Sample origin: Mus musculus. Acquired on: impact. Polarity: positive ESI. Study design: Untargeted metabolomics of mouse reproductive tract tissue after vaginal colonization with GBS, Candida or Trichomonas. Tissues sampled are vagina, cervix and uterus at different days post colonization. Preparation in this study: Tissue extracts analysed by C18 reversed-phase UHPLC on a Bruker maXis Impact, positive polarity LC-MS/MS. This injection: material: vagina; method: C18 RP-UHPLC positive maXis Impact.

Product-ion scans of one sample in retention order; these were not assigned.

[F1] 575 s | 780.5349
strong (>30%): 146.978 780.534 721.462 597.472 184.069 723.477
medium (5-30%): 599.486 575.492 722.466 598.475 577.506 86.095 724.481 576.494 164.989 600.492 578.509

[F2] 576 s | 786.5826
strong (>30%): 184.069
medium (5-30%): 146.978 783.552 724.479 600.490 786.581 784.558 185.072 578.512
weak (<5%): 599.486 782.547 723.478 577.507 86.095

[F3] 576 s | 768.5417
strong (>30%): 184.068 627.520
medium (5-30%): 146.978 628.525 766.491 766.157 766.555 766.824 707.484 341.298 185.072 756.537 708.490
weak (<5%): 597.475 599.493 721.462 758.551 697.458

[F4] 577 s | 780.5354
strong (>30%): 146.978 780.534 721.462 597.472 184.069
medium (5-30%): 723.476 575.491 599.487 722.466 598.477 577.506 86.095 576.494 724.480 600.490 164.988
weak (<5%): 578.510

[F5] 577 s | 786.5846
strong (>30%): 184.069
medium (5-30%): 146.978 783.553 724.479 786.583 600.489 185.072 784.558
weak (<5%): 578.509 599.487 723.478 782.549

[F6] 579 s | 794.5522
strong (>30%): 184.069 146.978 780.534
medium (5-30%): 792.570 733.497 782.549 597.474 749.493 721.458 781.541 86.094 791.527 625.500 747.477 164.005 623.487 783.552 734.506

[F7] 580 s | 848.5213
strong (>30%): 780.534 781.538 146.977 782.548 721.461
medium (5-30%): 597.473 783.553 723.475 722.467 184.067 575.492 86.094 599.477 780.414 598.475 577.502 576.498 724.472

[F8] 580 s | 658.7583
strong (>30%): 659.091 658.758
medium (5-30%): 658.387 658.337
weak (<5%): 657.388 659.234

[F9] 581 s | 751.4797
strong (>30%): 146.978 184.070 751.478 697.463 695.448
medium (5-30%): 573.474 551.491 571.458 549.473 185.074 86.095 164.988 572.456 696.445 164.004 363.282 441.226
weak (<5%): 361.267

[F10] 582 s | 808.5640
strong (>30%): 146.978 184.068 808.563 749.491 625.501
medium (5-30%): 806.548 603.521 747.476 750.495 623.485 626.504 748.476 86.094 601.503 604.520 624.491 164.987 751.497

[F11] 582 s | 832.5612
strong (>30%): 184.068 832.562 146.977 773.491 649.503 830.548 650.504 774.497 647.486 771.471
medium (5-30%): 648.489 829.852 830.207 829.525 772.476 775.503 86.094 627.523

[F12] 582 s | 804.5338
strong (>30%): 146.978 184.068 749.491 625.501 747.476 623.484
medium (5-30%): 603.518 601.504 804.532 748.478 621.470 624.487 626.509 86.095 750.491 745.462 164.988 604.526

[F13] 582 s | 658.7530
strong (>30%): 659.091 658.757
medium (5-30%): 659.235 657.499 658.391

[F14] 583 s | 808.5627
strong (>30%): 146.978 184.068 808.563 625.501 749.492 806.548
medium (5-30%): 623.487 747.477 750.492 603.520 626.504 86.094 624.489 748.482 601.502 604.522 164.988 627.508

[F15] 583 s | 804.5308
strong (>30%): 146.978 749.491 625.501 747.475 184.068 623.486
medium (5-30%): 603.521 624.489 750.492 748.482 86.094 601.503 626.505 804.537 621.474 745.461 164.986 602.506

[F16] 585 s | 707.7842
strong (>30%): 184.069 707.787
medium (5-30%): 652.449 528.457 120.963 185.072 569.452 705.438 164.002
weak (<5%): 547.458

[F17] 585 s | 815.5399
strong (>30%): 184.068 815.542
medium (5-30%): 812.503 146.977 185.070 755.472 813.499
weak (<5%): 812.588 780.531

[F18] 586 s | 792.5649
strong (>30%): 184.068 146.978
medium (5-30%): 780.535 649.502 790.519 185.071 782.544 747.478 164.004 721.462 781.541 792.566 730.472 733.493 731.474 749.488 625.496 597.471

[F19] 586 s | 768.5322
strong (>30%): 184.068 627.519
medium (5-30%): 628.524 341.298 146.978 766.554 185.072 707.480
weak (<5%): 629.523 330.271 203.175

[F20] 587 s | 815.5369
strong (>30%): 184.068 815.542
medium (5-30%): 812.498 146.979 755.482 185.071 813.496
weak (<5%): 756.482 812.574 117.088 813.569

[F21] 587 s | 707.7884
strong (>30%): 184.068 707.789
medium (5-30%): 528.457 652.453 185.071 164.006 564.533 529.450

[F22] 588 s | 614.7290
strong (>30%): 614.730
medium (5-30%): 283.274 282.274 311.313

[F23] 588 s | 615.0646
strong (>30%): 615.067
medium (5-30%): 311.305 310.305

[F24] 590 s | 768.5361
strong (>30%): 184.068
medium (5-30%): 627.518 628.524 766.554 146.978 341.295 185.073
weak (<5%): 707.483 226.946 624.489 124.996

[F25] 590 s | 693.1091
strong (>30%): 184.068 693.112
medium (5-30%): 185.070 86.092
weak (<5%): 689.526 691.463

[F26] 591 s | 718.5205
strong (>30%): 577.504 184.069 578.510
medium (5-30%): 716.789 265.246 574.471 575.489 693.451 239.233 579.511 693.106 313.265 123.113 226.943 716.456

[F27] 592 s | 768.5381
strong (>30%): 184.068
medium (5-30%): 627.519 628.524 341.296 624.490 766.557 146.977 185.071
weak (<5%): 707.474 625.503 337.267 342.299 766.157

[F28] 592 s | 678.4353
strong (>30%): 678.439
medium (5-30%): 675.415 675.517

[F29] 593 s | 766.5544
strong (>30%): 184.068
medium (5-30%): 623.486 627.519 624.492 341.297 766.557 185.071 628.522 337.263
weak (<5%): 707.479 146.978 330.271 625.497 186.073

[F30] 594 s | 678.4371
strong (>30%): 678.438
medium (5-30%): 675.411 675.488 676.398

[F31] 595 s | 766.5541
strong (>30%): 184.069
medium (5-30%): 627.519 623.486 624.490 766.549 185.070 146.978 628.527
weak (<5%): 337.264 341.296 707.483 86.095 203.177

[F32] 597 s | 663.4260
strong (>30%): 663.426
medium (5-30%): 226.945 252.868 661.410

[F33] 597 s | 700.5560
strong (>30%): 264.261
medium (5-30%): 226.945 265.264 184.068 252.265 282.274 520.494 682.537 697.447 521.496 502.480 697.792 683.551 698.120 266.268 337.261
weak (<5%): 678.770 339.282

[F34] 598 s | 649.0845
strong (>30%): 649.086
medium (5-30%): 164.915

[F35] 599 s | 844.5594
strong (>30%): 844.563
medium (5-30%): 780.530 808.563 184.069 597.474 721.451 146.980
weak (<5%): 575.498 819.846 781.532 603.521 842.495 809.561

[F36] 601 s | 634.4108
strong (>30%): 634.413 226.946
medium (5-30%): 158.960 90.972
weak (<5%): 631.477

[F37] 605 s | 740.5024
strong (>30%): 599.488 600.491 603.522
medium (5-30%): 184.069 737.477 164.003 682.462 601.496 558.478 697.454 578.514 263.235 123.111 120.961 226.944 577.501 740.503 683.461

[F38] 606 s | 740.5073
strong (>30%): 599.489 600.493
medium (5-30%): 603.524 184.068 682.457 263.231 737.483 120.961 601.497 226.945 738.496 146.975 740.497 558.467 306.275 337.268 307.274
weak (<5%): 577.507

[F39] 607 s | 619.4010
strong (>30%): 619.407 539.997
medium (5-30%): 558.005 477.975 616.560 475.979 393.962 415.961 218.917

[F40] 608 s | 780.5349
strong (>30%): 184.069 146.978 780.537
medium (5-30%): 721.460 597.476 575.487 599.489 722.462 723.481 598.477 577.505 86.094 600.492 724.483 164.988 576.497
weak (<5%): 578.512 760.834

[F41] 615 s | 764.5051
strong (>30%): 623.488 184.069 624.492
medium (5-30%): 625.500 761.492 226.947 761.160 185.071 760.835 313.269 239.231
weak (<5%): 761.576 354.276 762.490 385.263 164.003 723.492 745.510

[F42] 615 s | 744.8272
strong (>30%): 744.832 361.266 603.525 184.068
medium (5-30%): 604.522 226.949 605.535 600.490 741.476 683.463 601.493 741.133 606.547 558.470 741.521 158.960 559.478 682.455

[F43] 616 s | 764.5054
strong (>30%): 623.488 184.068 624.493
medium (5-30%): 625.497 185.072 164.005 226.946 761.163 216.917 313.267 239.232 762.477 761.487 627.527 761.567
weak (<5%): 120.963 745.498 71.086

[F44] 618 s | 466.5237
strong (>30%): 466.526
medium (5-30%): 251.075 129.984 252.081 350.187 253.088 158.961 90.973
weak (<5%): 351.206 184.882

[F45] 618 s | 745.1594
strong (>30%): 745.165
medium (5-30%): 603.524 184.070 361.265 605.537 604.524 741.810 226.943 741.472 682.461 743.532 389.248 606.545 264.267 158.961 290.282 265.949 133.097

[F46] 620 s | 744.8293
strong (>30%): 744.829 603.518
medium (5-30%): 604.527 361.268 605.541 184.071 226.945 558.472 600.495 559.480 741.505 682.469 741.136 264.264 388.247 129.984 265.955 606.536

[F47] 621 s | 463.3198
strong (>30%): 251.075 363.197 351.199
medium (5-30%): 350.194 463.320 252.079 239.075 364.209 90.975 352.203 158.964 306.133 317.141
weak (<5%): 240.081 264.084 226.954 253.085 322.169

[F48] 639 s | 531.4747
strong (>30%): 531.477
medium (5-30%): 158.960 90.975 226.947
weak (<5%): 129.981

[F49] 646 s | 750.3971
strong (>30%): 709.368 711.367 710.371
medium (5-30%): 712.372 226.945
weak (<5%): 216.919 713.371 184.069 265.959 158.960

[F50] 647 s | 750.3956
strong (>30%): 709.368 711.368 710.372
medium (5-30%): 712.371 226.947
weak (<5%): 216.917 713.380

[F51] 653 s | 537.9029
strong (>30%): 264.263
medium (5-30%): 265.266 282.275 129.984 252.264 158.960 536.327 265.955
weak (<5%): 520.499 90.974 197.968 226.947

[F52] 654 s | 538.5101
strong (>30%): 264.264
medium (5-30%): 282.274 265.267 129.984 265.956 252.264 536.326
weak (<5%): 158.960 283.277 520.502 90.974 226.946 200.947

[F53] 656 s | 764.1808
strong (>30%): 764.182 226.948 184.070
medium (5-30%): 621.475 158.962 623.489 216.918 762.493 352.896 164.004 719.446 354.890 362.924 625.503 741.826 218.912 599.487 420.882

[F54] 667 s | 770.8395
strong (>30%): 226.947
medium (5-30%): 158.960 362.919 430.910 265.958 294.934 184.069 727.458
weak (<5%): 164.005 728.468 629.472 627.531

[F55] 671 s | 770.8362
strong (>30%): 226.948
medium (5-30%): 158.963 362.921 430.908 164.005 294.935 727.451 265.955
weak (<5%): 90.975 129.987

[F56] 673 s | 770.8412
strong (>30%): 226.948 362.920
medium (5-30%): 158.961 265.958 430.906 90.975 727.458 164.005 294.936
weak (<5%): 227.953 745.489 629.474 626.516

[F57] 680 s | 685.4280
strong (>30%): 685.428

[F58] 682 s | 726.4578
strong (>30%): 685.429 686.432
medium (5-30%): 687.434

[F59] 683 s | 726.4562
strong (>30%): 685.429 686.433
medium (5-30%): 687.436

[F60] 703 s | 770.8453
strong (>30%): 226.950
medium (5-30%): 362.926 430.913 158.963 265.955 294.938
weak (<5%): 90.976 227.951

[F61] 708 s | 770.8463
strong (>30%): 226.949
medium (5-30%): 362.922 158.962 430.908 265.958 727.457
weak (<5%): 164.008 294.938

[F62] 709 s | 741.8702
strong (>30%): 265.961 226.949
medium (5-30%): 129.986 158.963 599.493 401.935 362.923 197.971 313.270 266.964 469.918 294.934 216.924 90.977 200.949

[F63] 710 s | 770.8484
strong (>30%): 226.950
medium (5-30%): 362.923 158.962 430.913 294.935 727.468 90.976
weak (<5%): 265.959 164.008

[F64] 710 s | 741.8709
strong (>30%): 265.959 226.949
medium (5-30%): 158.963 129.987 599.512 197.972 401.930 90.976 266.967 362.923 600.504 430.905 469.922 333.950 314.277 304.973
weak (<5%): 294.940

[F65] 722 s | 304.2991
strong (>30%): 304.299
medium (5-30%): 80.049
